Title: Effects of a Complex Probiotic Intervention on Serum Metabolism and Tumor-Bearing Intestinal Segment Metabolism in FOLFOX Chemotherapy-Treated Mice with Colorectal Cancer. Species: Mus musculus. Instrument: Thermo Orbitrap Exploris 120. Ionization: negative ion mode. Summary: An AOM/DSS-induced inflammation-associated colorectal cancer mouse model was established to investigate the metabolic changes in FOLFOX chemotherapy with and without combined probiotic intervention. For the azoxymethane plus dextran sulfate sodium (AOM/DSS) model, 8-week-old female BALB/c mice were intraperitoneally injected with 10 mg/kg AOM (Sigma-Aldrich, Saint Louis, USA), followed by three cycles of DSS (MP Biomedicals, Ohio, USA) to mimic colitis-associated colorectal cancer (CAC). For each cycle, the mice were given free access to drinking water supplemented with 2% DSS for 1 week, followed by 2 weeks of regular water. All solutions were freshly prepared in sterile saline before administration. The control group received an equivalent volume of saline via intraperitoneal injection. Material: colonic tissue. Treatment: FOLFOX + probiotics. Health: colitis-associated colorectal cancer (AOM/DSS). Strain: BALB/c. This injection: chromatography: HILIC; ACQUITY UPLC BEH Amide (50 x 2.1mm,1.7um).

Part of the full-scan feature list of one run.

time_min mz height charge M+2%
0.34 188.034 8.8e6 1 -
0.34 146.965 6.2e6 - -
0.34 337.234 2.0e6 1 -
0.34 361.234 1.5e6 - -
0.34 459.257 1.3e6 - -
0.34 387.213 1.0e6 - -
0.34 401.208 8.5e5 - -
0.34 365.266 7.4e5 - -
0.35 351.219 2.9e6 1 -
0.35 220.060 1.6e6 - -
0.35 249.185 8.8e5 - -
0.35 764.518 8.6e5 - -
0.37 251.014 2.6e7 1 -
0.37 227.200 9.6e6 1 -
0.37 492.258 6.3e6 1 -
0.37 470.274 5.7e6 - -
0.37 223.996 4.5e6 1 31
0.37 516.258 4.0e6 1 -
0.37 468.258 3.9e6 1 -
0.37 444.258 3.6e6 1 -
0.37 116.035 3.2e6 - -
0.37 145.014 3.1e6 - -
0.37 472.290 1.6e6 - -
0.37 100.004 1.4e6 - -
0.37 189.066 1.4e6 - -
0.37 160.040 1.3e6 - -
0.37 225.185 1.2e6 - -
0.37 442.242 1.2e6 - -
0.37 162.939 1.2e6 - -
0.38 127.998 1.9e7 1 -
0.38 188.019 8.4e6 1 -
0.38 199.169 2.0e6 - -
0.38 86.024 2.0e6 - -
0.38 343.226 1.8e6 1 -
0.38 789.504 1.6e6 1 -
0.38 98.024 9.9e5 - -
0.38 347.257 9.8e5 1 -
0.38 399.273 9.5e5 - -
0.38 345.242 8.8e5 - -
0.38 373.258 8.0e5 - -
0.39 319.226 8.7e6 1 -
0.39 254.071 5.2e6 2 -
0.39 177.040 2.1e6 - -
0.39 321.242 1.8e6 1 -
0.39 358.240 8.5e5 - -
0.39 323.257 7.5e5 - -
0.40 747.514 4.7e7 1 11
0.40 745.499 6.2e6 1 -
0.40 775.543 2.6e6 1 -
0.40 368.261 2.1e6 1 -
0.40 171.138 2.1e6 - -
0.40 936.541 2.0e6 1 -
0.40 765.504 1.9e6 1 25
0.40 783.515 1.5e6 1 25
0.40 190.050 1.5e6 - -
0.40 433.270 1.3e6 - -
0.40 761.530 1.3e6 - -
0.40 832.493 1.3e6 - -
0.40 719.484 1.2e6 - -
0.40 807.515 1.1e6 1 29
0.40 203.045 9.1e5 - -
0.40 829.519 7.3e5 - -
0.40 848.466 7.3e5 1 -
0.41 157.123 2.2e7 1 -
0.41 293.174 1.2e7 1 -
0.41 295.226 6.5e6 1 -
0.41 407.255 5.0e6 1 -
0.41 883.530 3.0e6 1 19
0.41 163.039 2.2e6 - -
0.41 342.245 1.7e6 - -
0.41 297.242 1.7e6 1 -
0.41 236.104 1.5e6 - -
0.41 356.170 1.4e6 - -
0.41 281.211 1.1e6 - -
0.41 221.154 1.0e6 - -
0.41 881.515 8.0e5 1 -
0.41 239.126 7.8e5 - -
0.42 279.195 2.6e6 1 -
0.43 268.030 1.1e7 1 2
0.43 236.004 3.6e6 1 2
0.43 173.008 3.0e6 1 -
0.43 205.034 2.9e6 1 -
0.43 241.011 2.2e6 1 35
0.43 112.987 9.7e5 - -
0.44 158.201 3.6e6 1 -
0.44 143.107 1.4e6 - -
0.44 172.957 9.7e5 - -
0.44 157.195 8.9e5 - -
0.44 239.164 8.5e5 - -
0.46 284.960 1.8e6 - -
0.46 286.958 1.8e6 - -
0.47 80.916 6.5e6 - -
0.47 129.055 6.3e6 - -
0.47 78.919 6.2e6 - -
0.47 435.286 1.6e6 1 -
0.47 140.986 1.1e6 - -
0.47 115.003 9.7e5 - -
0.47 154.947 7.3e5 - -
0.48 297.133 5.3e6 1 -
0.48 213.149 8.8e5 - -
